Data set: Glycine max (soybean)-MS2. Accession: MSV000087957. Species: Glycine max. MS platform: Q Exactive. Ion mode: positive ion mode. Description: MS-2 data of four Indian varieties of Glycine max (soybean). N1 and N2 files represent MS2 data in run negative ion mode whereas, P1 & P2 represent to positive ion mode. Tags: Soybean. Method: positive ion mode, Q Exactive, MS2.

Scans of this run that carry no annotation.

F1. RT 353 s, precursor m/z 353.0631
strong (>30%): 147.044 159.077 163.039 174.055 181.049
medium (5-30%): 70.066 84.045 130.050 141.066 192.065

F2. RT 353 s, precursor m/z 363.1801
strong (>30%): 185.042 203.052 216.113 361.146
medium (5-30%): 86.097 110.072 147.044 156.077 199.094 317.120

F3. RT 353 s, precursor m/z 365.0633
strong (>30%): 185.042 188.070 203.052
medium (5-30%): 70.066 116.071 147.044 163.039 216.113 229.097 332.112

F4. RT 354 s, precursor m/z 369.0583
strong (>30%): 84.045 142.086 147.044 165.054 170.081 177.054 188.071 229.097 367.099
medium (5-30%): 70.066

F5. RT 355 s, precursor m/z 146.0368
strong (>30%): 119.049
medium (5-30%): 91.055
weak (<5%): 120.052

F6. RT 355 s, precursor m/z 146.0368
strong (>30%): 119.049
medium (5-30%): 91.055
weak (<5%): 120.053

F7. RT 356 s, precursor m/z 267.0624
strong (>30%): 73.047 75.027 77.042 91.058 93.037 105.073 136.062 150.991 158.996 193.002

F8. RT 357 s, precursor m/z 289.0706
strong (>30%): 98.976 116.986 150.991 158.996 177.007 193.002 206.981 248.992 267.002
medium (5-30%): 285.013

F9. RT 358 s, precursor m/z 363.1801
strong (>30%): 86.097 147.044 185.042 203.052 216.113 361.145
medium (5-30%): 85.029 137.060 219.134 317.120

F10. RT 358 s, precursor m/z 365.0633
strong (>30%): 147.044 185.042 188.071 203.052 229.097 332.113
medium (5-30%): 144.081 156.080 218.066 258.112

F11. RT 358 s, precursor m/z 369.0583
strong (>30%): 147.044 170.081 177.055 188.071 229.097 298.089 332.111 367.100
medium (5-30%): 144.081 146.060

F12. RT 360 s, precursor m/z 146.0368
strong (>30%): 119.049
medium (5-30%): 91.055
weak (<5%): 120.053 122.019

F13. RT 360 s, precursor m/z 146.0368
strong (>30%): 119.049
medium (5-30%): 91.055
weak (<5%): 120.053

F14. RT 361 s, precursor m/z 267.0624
strong (>30%): 73.047 75.027 77.042 91.058 93.037 98.976 105.073 136.062
medium (5-30%): 158.996 248.992

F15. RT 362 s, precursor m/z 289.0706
strong (>30%): 98.976 150.991 158.996 177.007 193.002 206.981 248.992 267.002
medium (5-30%): 116.986 174.991

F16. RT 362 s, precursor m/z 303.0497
strong (>30%): 86.097 102.092 136.076 164.070 204.150 243.170 259.144 269.128 301.125
medium (5-30%): 147.044

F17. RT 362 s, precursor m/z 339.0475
strong (>30%): 147.044
medium (5-30%): 136.076 148.047 152.071 164.071 178.086
weak (<5%): 119.051 182.081 191.073 303.134

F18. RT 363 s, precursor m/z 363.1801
strong (>30%): 185.042 203.052 361.140
medium (5-30%): 70.066 137.060 147.044 167.070 199.095 219.134 361.184

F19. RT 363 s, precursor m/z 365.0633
strong (>30%): 185.042 188.071 203.052
medium (5-30%): 70.066 144.081 147.044 219.048 229.097 258.112 332.112

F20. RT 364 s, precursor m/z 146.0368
strong (>30%): 119.049
medium (5-30%): 91.055 122.019
weak (<5%): 72.081 120.053

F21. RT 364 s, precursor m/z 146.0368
strong (>30%): 119.049
medium (5-30%): 91.055 122.019
weak (<5%): 72.081 120.053

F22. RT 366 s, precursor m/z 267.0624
strong (>30%): 73.047 75.027 77.042 91.058 93.037 105.073 136.062 136.075
medium (5-30%): 59.032 119.089

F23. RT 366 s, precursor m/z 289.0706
strong (>30%): 98.976 126.055 150.991 158.996 193.002 244.097 248.992 267.002
medium (5-30%): 177.007 206.981

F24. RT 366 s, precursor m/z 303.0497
strong (>30%): 86.097 102.092 204.150 243.170 301.125
medium (5-30%): 70.066 72.081 137.060 163.075 164.070

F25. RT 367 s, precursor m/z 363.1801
strong (>30%): 185.042 203.052 361.142 361.184
medium (5-30%): 70.066 85.029 86.097 137.060 147.044 216.112

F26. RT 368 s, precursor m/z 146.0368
strong (>30%): 119.049
medium (5-30%): 91.055 122.019
weak (<5%): 72.081 120.053

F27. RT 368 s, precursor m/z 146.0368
strong (>30%): 119.049
medium (5-30%): 91.055 122.019
weak (<5%): 72.081 118.065 120.052

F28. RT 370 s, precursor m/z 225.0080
strong (>30%): 96.081 114.092 151.039 209.165
medium (5-30%): 120.081 147.080 149.023 165.055 176.981 199.996

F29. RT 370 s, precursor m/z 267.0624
strong (>30%): 73.047 75.027 77.042 91.058 93.037 105.073 136.062 136.076 165.055
medium (5-30%): 150.991

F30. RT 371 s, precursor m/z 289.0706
strong (>30%): 98.976 116.986 150.991 158.996 177.007 193.002 206.981 244.097 248.991 267.002
